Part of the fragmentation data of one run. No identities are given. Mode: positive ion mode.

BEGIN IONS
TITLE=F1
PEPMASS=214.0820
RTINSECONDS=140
120.954 263
122.065 395
132.899 263
174.935 373
174.974 999
183.088 318
198.002 571
END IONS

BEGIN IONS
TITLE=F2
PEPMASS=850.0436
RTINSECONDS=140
107.962 214
144.002 372
248.813 200
471.957 303
563.949 214
664.753 248
699.022 269
706.785 255
807.994 999
809.026 234
END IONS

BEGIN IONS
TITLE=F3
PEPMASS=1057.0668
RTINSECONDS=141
136.068 286
137.068 191
387.837 337
760.169 261
789.985 223
797.696 255
903.655 235
943.876 210
943.993 999
944.996 375
END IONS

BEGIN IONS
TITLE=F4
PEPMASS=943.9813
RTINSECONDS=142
281.139 177
356.680 198
453.967 307
524.871 182
596.758 234
774.416 187
783.287 198
922.026 177
924.863 182
943.979 999
END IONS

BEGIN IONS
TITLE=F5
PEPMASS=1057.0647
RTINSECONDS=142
115.108 275
136.075 682
137.073 328
688.046 180
798.754 201
937.990 196
943.980 999
944.995 270
945.984 196
1029.958 196
END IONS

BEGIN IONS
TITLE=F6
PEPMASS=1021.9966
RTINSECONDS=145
103.061 541
135.002 257
318.973 312
461.252 458
474.694 275
567.770 412
783.342 367
800.639 358
943.965 999
944.006 284
END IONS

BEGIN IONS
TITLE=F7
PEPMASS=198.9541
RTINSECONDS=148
102.908 308
106.992 691
116.973 510
128.945 574
130.965 351
138.961 670
152.958 330
156.957 999
184.097 361
END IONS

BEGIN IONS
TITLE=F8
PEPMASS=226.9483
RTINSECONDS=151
79.917 323
104.961 309
114.062 273
114.090 999
116.971 474
134.921 331
156.962 266
166.961 295
205.893 316
208.949 309
END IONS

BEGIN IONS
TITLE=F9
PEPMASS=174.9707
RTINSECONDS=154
102.946 522
138.951 999
145.862 55
156.962 888
158.961 544
END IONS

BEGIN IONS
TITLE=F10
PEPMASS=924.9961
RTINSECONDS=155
247.933 79
321.928 126
433.940 66
565.956 79
677.979 107
789.981 166
790.991 73
921.904 78
922.013 999
923.012 401
END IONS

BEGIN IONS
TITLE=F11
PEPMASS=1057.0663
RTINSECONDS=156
58.915 209
114.106 174
136.074 713
154.088 205
335.940 182
672.705 186
752.741 194
943.990 999
944.992 325
953.421 194
END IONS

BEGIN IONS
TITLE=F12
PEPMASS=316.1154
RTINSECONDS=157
72.051 512
91.052 411
126.006 646
150.919 504
161.091 445
197.088 420
258.036 462
260.054 999
262.870 462
316.115 655
END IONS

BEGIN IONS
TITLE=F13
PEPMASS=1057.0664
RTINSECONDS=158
136.073 999
442.849 197
537.034 212
585.199 238
789.248 238
835.427 223
943.999 989
944.347 295
944.997 352
945.014 269
END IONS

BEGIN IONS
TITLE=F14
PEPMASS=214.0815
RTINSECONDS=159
106.944 451
118.923 559
136.076 999
143.890 354
152.956 537
174.177 226
177.129 494
184.962 430
END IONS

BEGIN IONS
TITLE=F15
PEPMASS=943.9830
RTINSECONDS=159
395.479 902
487.033 519
517.845 711
576.899 692
607.793 999
668.721 787
713.639 557
723.707 595
848.613 576
903.219 557
END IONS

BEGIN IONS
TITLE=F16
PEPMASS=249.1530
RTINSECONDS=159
117.914 219
122.833 228
136.072 999
137.073 182
143.909 233
146.035 105
152.944 178
154.080 192
160.904 119
176.899 137
END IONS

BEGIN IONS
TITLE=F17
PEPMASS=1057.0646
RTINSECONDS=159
136.075 999
137.085 178
543.970 121
711.694 157
724.907 118
905.829 153
914.560 125
943.990 953
944.997 475
945.976 118
END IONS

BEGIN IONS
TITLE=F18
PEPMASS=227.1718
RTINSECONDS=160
58.055 123
96.079 90
113.987 125
114.055 128
114.091 999
114.956 83
115.100 109
121.972 137
174.990 106
184.973 97
END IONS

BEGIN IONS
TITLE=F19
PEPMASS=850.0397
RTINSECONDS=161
184.070 389
185.081 347
454.782 337
500.812 305
540.712 442
589.719 347
626.842 347
693.980 431
808.008 999
809.002 442
END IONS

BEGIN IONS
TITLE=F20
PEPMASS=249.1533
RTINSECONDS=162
52.962 108
67.012 86
93.008 125
136.072 999
137.073 141
139.124 65
141.982 65
154.078 86
179.023 88
221.086 92
END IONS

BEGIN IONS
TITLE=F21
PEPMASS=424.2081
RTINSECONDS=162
49.055 398
152.038 562
154.061 359
170.047 593
188.058 343
198.041 640
199.044 359
216.058 999
289.849 437
329.236 421
END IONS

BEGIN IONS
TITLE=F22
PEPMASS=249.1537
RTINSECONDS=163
57.906 262
115.957 390
116.934 279
136.074 999
137.068 330
159.921 313
167.912 322
172.087 584
177.092 313
179.132 288
END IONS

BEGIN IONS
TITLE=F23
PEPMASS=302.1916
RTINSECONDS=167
83.045 303
98.101 354
102.090 999
121.909 258
123.118 539
128.107 292
129.104 264
192.885 286
215.958 275
243.967 270
END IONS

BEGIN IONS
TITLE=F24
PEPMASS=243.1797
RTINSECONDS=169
44.946 211
101.024 263
102.091 999
123.112 870
144.065 206
145.051 747
162.079 247
166.962 216
184.938 227
202.108 953
END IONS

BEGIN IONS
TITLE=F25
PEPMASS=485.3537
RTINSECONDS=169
102.092 969
110.845 470
187.903 500
202.110 519
302.191 529
315.850 509
325.225 440
336.882 470
342.826 539
485.357 999
END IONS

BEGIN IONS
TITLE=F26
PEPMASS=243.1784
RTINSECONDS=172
58.898 49
84.080 49
101.026 66
102.091 999
103.096 57
121.097 53
123.116 506
124.120 55
128.107 323
148.101 58
END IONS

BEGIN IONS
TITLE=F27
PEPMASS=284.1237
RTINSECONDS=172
178.078 299
179.085 373
189.069 332
190.071 136
206.072 243
207.080 991
208.077 288
235.074 999
236.080 140
253.084 457
END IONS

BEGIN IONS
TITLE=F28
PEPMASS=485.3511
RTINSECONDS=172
76.961 359
102.090 999
123.115 311
128.104 611
129.112 288
184.169 317
302.192 623
405.688 264
429.064 276
485.355 670
END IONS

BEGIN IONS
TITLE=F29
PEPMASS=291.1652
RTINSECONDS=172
130.064 553
171.039 468
174.054 489
189.069 819
201.069 468
214.089 489
227.141 478
231.120 999
273.163 457
275.973 468
END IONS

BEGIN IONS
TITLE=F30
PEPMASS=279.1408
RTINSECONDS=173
64.979 637
98.101 714
101.062 560
105.033 999
137.971 439
152.032 516
164.098 439
171.099 428
184.968 439
220.098 428
END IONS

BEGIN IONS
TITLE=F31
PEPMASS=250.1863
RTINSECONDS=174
90.938 329
101.028 296
102.088 252
111.099 285
116.104 450
123.116 324
135.007 258
141.065 274
145.053 999
202.107 796
END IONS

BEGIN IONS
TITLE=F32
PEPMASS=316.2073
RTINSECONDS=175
53.049 234
99.044 705
102.088 248
115.037 255
127.906 216
144.067 237
159.066 708
160.069 280
216.124 999
316.208 234
END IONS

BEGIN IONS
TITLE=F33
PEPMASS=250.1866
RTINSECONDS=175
97.051 307
103.055 300
116.107 999
123.114 678
132.871 300
142.118 307
145.047 587
160.070 328
172.908 356
202.102 782
END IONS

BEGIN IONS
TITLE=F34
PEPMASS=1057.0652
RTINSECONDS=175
136.074 999
137.073 204
470.986 265
663.810 309
723.606 270
726.752 248
831.985 210
864.036 210
943.995 558
945.005 320
END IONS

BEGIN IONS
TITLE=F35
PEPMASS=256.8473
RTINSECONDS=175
109.046 459
145.046 999
164.040 581
167.088 459
169.103 489
183.911 438
197.115 540
199.990 449
205.037 530
216.945 459
END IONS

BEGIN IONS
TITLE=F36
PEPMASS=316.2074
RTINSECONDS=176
99.045 398
107.085 211
109.069 200
115.044 225
116.106 999
123.117 658
142.123 510
207.074 197
216.122 503
216.144 229
END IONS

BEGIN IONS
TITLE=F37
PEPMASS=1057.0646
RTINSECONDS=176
136.071 999
341.332 190
605.871 176
771.307 153
893.668 171
910.893 236
943.998 851
944.994 199
948.028 162
991.525 310
END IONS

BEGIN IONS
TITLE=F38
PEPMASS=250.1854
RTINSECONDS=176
61.008 297
99.044 256
101.024 256
102.092 999
103.100 271
116.105 717
123.117 394
124.123 246
138.121 266
167.062 266
END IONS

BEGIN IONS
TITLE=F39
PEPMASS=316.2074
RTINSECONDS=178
102.093 999
124.111 860
134.979 554
140.928 564
148.035 663
155.013 504
191.921 504
216.054 514
228.875 544
260.057 574
END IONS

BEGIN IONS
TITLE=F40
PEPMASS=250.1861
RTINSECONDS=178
102.094 490
116.106 999
123.113 277
125.132 210
142.123 151
151.044 177
180.946 151
182.973 151
191.946 214
198.930 159
END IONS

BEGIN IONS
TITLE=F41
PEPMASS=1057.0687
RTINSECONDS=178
128.029 263
136.071 356
192.095 210
462.835 219
475.736 175
503.385 234
638.773 210
791.436 185
818.678 210
944.002 999
END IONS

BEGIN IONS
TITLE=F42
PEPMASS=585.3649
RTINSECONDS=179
202.104 658
203.104 333
228.117 367
251.883 341
386.263 384
395.990 350
411.285 341
473.957 427
524.342 341
585.369 999
END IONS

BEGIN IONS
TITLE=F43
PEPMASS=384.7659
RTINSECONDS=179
99.042 371
102.092 999
145.047 392
149.130 335
184.165 400
196.992 371
202.109 542
202.922 385
284.184 321
342.226 357
END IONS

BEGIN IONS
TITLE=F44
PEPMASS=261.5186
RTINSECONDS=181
64.023 296
116.105 999
126.057 301
143.103 296
145.049 745
146.049 331
169.090 384
202.104 656
228.114 272
245.147 260
END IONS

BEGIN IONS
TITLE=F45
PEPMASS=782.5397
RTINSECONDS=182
102.091 323
116.108 999
348.068 280
363.129 417
384.871 280
385.274 295
399.308 331
487.503 266
580.269 323
782.551 395
END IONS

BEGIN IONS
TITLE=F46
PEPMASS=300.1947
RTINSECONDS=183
99.043 707
102.092 336
116.106 431
123.117 319
143.093 775
145.047 972
159.064 381
202.108 999
216.121 384
245.149 336
END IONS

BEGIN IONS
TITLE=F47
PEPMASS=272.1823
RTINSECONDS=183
95.084 468
101.022 446
102.091 510
123.049 850
123.113 999
141.986 425
144.098 489
183.903 648
254.118 500
258.172 478
END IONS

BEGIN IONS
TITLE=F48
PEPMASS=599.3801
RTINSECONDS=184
117.113 768
126.055 384
184.163 999
202.106 669
210.133 453
239.104 538
285.185 430
298.201 392
367.291 476
567.367 500
END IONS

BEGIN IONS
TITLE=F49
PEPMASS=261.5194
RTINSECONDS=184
99.045 591
102.087 795
116.104 902
124.118 516
132.085 601
145.047 999
156.113 644
182.832 494
202.110 698
215.087 569
END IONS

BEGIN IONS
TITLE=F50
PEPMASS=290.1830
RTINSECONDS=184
102.092 500
116.930 448
119.088 437
143.094 520
175.013 520
175.876 500
184.173 520
202.105 999
218.998 437
261.118 510
END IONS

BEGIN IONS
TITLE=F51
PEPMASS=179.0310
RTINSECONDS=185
93.927 232
105.033 600
118.063 201
123.044 999
124.046 416
132.021 194
133.028 569
134.030 273
149.103 225
179.032 324
END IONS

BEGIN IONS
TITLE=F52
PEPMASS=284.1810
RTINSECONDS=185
101.025 221
102.091 207
123.118 346
124.116 182
143.095 467
145.049 892
184.132 218
202.107 999
203.111 173
227.145 132
END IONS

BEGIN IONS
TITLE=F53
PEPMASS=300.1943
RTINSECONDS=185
103.091 215
116.110 285
123.118 224
128.113 224
143.090 224
145.050 999
157.087 219
159.067 247
167.154 205
202.107 341
END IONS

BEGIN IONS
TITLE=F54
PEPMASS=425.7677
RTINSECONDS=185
104.114 164
123.118 572
143.090 201
145.046 233
162.078 220
184.132 252
202.104 999
241.149 236
324.212 318
367.262 329
END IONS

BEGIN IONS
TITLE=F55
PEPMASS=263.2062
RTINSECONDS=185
93.086 638
102.091 999
123.076 648
123.114 457
128.106 468
145.050 659
197.126 584
198.007 531
228.123 468
239.893 542
END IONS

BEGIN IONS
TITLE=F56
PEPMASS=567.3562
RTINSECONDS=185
182.978 356
202.108 999
203.109 313
243.041 440
292.883 406
297.071 339
378.986 440
486.264 313
512.311 322
565.098 364
END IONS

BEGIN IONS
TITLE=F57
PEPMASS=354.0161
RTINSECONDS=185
108.040 433
144.042 999
145.049 383
162.078 807
172.038 416
179.037 866
188.036 816
247.120 400
254.017 524
316.217 475
END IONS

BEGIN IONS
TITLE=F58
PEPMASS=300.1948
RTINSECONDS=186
99.042 342
102.091 999
123.116 361
128.103 195
145.049 475
159.063 191
193.132 234
202.107 655
203.108 215
216.124 365
END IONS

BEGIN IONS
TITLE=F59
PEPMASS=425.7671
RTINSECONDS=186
123.114 379
145.050 524
164.956 277
184.131 599
202.105 999
227.140 427
243.138 282
284.194 365
285.173 334
286.188 370
END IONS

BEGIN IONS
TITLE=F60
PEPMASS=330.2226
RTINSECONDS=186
92.979 257
114.062 257
114.093 333
115.038 394
116.106 999
123.117 340
139.068 272
194.128 303
195.069 394
246.132 303
END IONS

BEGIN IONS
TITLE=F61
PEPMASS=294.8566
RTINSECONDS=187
123.114 615
143.093 999
145.048 743
145.067 315
159.066 428
202.109 684
203.107 290
216.117 591
227.142 492
285.174 335
END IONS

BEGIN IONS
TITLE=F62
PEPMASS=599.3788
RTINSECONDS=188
102.091 999
103.095 504
202.102 396
216.120 415
270.839 415
401.937 435
422.840 435
440.836 396
597.278 406
599.382 722
END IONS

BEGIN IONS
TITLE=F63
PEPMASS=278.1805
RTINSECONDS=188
100.046 474
115.038 405
123.117 810
145.049 999
159.063 448
188.056 388
198.933 629
202.111 620
216.124 396
216.944 405
END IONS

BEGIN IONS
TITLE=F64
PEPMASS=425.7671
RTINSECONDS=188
123.114 524
143.091 912
145.047 534
156.099 534
184.128 999
202.102 727
207.081 931
253.080 970
295.202 534
312.164 679
END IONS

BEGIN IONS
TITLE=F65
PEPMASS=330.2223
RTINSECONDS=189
95.088 82
115.039 91
115.910 72
116.107 999
117.108 56
123.119 410
137.001 57
142.123 229
181.015 62
202.105 117
END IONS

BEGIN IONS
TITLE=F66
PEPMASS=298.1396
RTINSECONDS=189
102.091 407
124.118 699
145.050 999
179.087 716
190.069 575
206.071 424
207.081 619
216.133 407
221.918 416
223.069 752
END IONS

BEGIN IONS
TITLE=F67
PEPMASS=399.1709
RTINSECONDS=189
105.036 431
113.071 431
122.067 999
184.116 362
189.127 509
216.114 490
246.139 441
249.073 421
279.839 382
340.130 411
END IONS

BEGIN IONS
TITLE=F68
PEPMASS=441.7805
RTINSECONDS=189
63.009 611
81.064 611
102.091 577
184.171 511
209.078 566
234.181 588
284.192 999
285.185 533
309.182 544
310.183 522
END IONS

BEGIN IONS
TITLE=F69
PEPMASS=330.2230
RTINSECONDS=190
68.019 75
95.085 71
101.020 69
110.097 109
115.037 136
116.106 999
117.110 102
123.118 420
133.048 71
142.122 160
END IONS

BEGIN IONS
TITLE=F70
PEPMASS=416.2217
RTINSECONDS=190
99.045 291
115.034 284
123.122 257
124.121 147
159.064 399
202.104 218
216.122 999
217.126 380
240.921 156
416.216 121
END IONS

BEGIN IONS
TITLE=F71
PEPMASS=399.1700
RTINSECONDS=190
101.020 414
105.031 898
106.039 999
136.980 474
170.080 414
192.094 545
233.092 414
261.137 515
279.120 555
324.217 474
END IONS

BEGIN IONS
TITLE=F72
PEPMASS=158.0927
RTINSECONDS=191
66.966 294
117.053 316
129.061 294
133.956 389
140.051 301
142.062 448
143.076 455
154.066 301
156.072 309
158.095 999
END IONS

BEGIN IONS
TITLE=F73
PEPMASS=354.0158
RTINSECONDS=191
47.048 344
133.977 289
143.089 278
143.132 333
144.044 999
190.051 433
202.103 283
224.923 278
226.871 294
276.939 283
END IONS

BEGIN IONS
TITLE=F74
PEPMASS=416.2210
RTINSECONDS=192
57.025 208
99.044 625
101.021 230
115.038 840
123.116 579
145.050 999
159.065 727
202.105 918
203.110 208
216.123 745
END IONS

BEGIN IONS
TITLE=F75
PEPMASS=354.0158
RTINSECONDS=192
101.016 725
108.053 598
114.896 578
143.092 548
144.044 999
149.062 558
162.063 685
190.051 833
231.923 656
283.186 519
END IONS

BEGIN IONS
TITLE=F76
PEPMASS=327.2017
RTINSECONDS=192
101.072 524
102.092 543
123.116 999
142.112 485
158.101 495
172.076 582
174.125 485
238.124 514
245.159 504
309.195 747
END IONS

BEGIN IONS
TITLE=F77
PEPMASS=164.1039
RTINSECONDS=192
93.061 403
95.087 434
102.045 387
110.090 434
117.056 999
132.048 410
145.050 410
146.059 511
158.058 612
160.079 294
END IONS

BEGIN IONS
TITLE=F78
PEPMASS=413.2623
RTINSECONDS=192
107.966 484
123.119 936
135.973 484
140.957 463
145.047 810
149.023 505
159.070 505
202.106 999
216.117 757
268.878 599
END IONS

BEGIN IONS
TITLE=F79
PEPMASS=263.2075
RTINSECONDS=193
86.094 821
95.087 910
101.116 678
102.094 963
105.065 803
120.074 660
123.114 856
145.049 999
159.046 945
202.098 696
END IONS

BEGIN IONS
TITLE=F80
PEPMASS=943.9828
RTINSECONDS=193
172.033 346
348.886 423
386.474 336
454.833 307
545.968 327
553.646 317
684.657 461
687.290 327
720.295 500
943.989 999
END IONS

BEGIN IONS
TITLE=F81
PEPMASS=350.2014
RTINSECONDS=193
99.044 524
100.984 364
107.050 401
114.055 475
123.117 524
143.091 395
145.049 783
202.105 999
216.119 518
222.112 512
END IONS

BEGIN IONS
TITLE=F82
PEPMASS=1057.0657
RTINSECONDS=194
76.007 299
136.072 768
175.051 387
361.111 251
390.193 238
600.645 306
727.186 333
727.428 313
808.097 238
943.989 999
END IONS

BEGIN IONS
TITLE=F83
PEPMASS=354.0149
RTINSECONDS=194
102.092 280
108.038 244
123.065 256
144.046 999
145.053 250
162.964 321
184.130 291
189.859 291
239.088 606
266.127 256
END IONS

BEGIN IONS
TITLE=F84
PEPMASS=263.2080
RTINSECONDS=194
105.068 699
115.054 407
123.122 357
128.110 357
132.083 357
134.093 728
142.122 414
162.068 371
217.167 935
263.210 999
END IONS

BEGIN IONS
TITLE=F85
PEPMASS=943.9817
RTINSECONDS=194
353.268 362
385.915 373
454.179 373
485.878 395
535.831 395
566.936 384
584.669 406
619.740 384
743.741 384
943.983 999
END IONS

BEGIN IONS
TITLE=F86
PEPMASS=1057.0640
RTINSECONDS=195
128.959 263
136.075 999
339.969 353
399.200 270
415.258 368
490.716 255
730.163 338
881.665 278
943.987 841
944.109 270
END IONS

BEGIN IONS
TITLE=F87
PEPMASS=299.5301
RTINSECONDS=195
68.003 314
116.107 540
123.115 320
125.885 331
142.122 552
143.087 343
145.048 593
202.106 999
247.155 349
277.000 331
END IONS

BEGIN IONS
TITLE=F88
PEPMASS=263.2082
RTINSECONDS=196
104.062 327
111.044 369
118.067 430
120.079 520
123.122 533
134.096 999
144.079 333
216.936 339
235.176 460
263.210 726
END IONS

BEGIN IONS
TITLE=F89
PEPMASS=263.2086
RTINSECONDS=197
107.080 108
115.056 164
119.073 170
120.079 164
134.096 806
144.077 110
147.068 121
233.152 136
235.179 236
263.209 999
END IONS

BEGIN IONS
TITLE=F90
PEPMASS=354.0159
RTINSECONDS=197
108.047 191
144.043 999
145.048 382
172.035 317
173.047 191
190.051 393
191.051 191
202.113 242
242.071 213
283.115 206
END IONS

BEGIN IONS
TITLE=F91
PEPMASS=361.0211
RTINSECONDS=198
107.051 478
116.109 627
121.026 457
161.989 595
165.057 999
201.143 478
202.118 468
217.094 478
228.956 436
333.079 425
END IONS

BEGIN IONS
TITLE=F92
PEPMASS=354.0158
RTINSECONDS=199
108.044 160
109.046 64
116.047 59
144.043 999
145.050 229
146.054 63
156.011 138
172.040 153
190.050 299
239.083 51
END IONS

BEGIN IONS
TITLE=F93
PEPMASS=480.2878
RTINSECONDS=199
123.103 108
260.168 117
297.140 126
354.206 179
369.224 123
386.231 334
388.218 125
418.261 222
448.269 181
480.294 999
END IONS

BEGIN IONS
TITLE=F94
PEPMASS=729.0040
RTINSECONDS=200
156.016 312
190.054 383
270.041 418
376.002 999
376.055 333
377.010 333
391.968 305
392.962 340
492.424 319
624.974 361
END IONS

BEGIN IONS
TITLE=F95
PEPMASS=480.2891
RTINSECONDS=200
154.122 261
188.143 156
205.106 223
213.127 181
340.226 192
386.234 214
400.237 161
418.259 320
448.258 434
480.292 999
END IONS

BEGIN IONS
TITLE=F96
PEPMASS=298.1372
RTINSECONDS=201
102.088 465
116.105 554
145.051 702
146.066 623
191.081 475
197.065 999
202.109 455
235.080 514
268.111 455
292.807 574
END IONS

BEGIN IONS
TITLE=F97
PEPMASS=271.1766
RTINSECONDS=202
116.107 526
174.985 493
184.107 346
185.123 866
186.119 373
198.130 999
212.140 519
226.154 486
237.032 380
271.180 686
END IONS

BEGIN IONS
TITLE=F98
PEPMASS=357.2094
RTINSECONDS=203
99.041 284
102.091 602
116.105 222
123.116 266
140.144 423
143.092 999
145.050 458
159.064 576
202.104 973
216.122 454
END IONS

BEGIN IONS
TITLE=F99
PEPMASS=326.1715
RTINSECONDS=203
123.116 300
147.958 278
176.082 272
178.087 294
206.079 328
207.082 999
216.098 300
220.081 261
223.070 289
226.973 328
END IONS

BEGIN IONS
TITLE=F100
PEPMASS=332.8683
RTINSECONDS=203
102.092 299
123.117 853
143.092 516
145.051 999
145.096 325
184.132 344
202.110 936
203.114 401
217.121 356
227.144 337
END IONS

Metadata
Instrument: maXis
Study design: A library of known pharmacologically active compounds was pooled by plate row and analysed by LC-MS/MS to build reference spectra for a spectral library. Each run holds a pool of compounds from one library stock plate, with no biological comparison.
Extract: methanol
Dose: 10 µM
Run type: standard
Dataset: NIH Pharmacologically Active Library
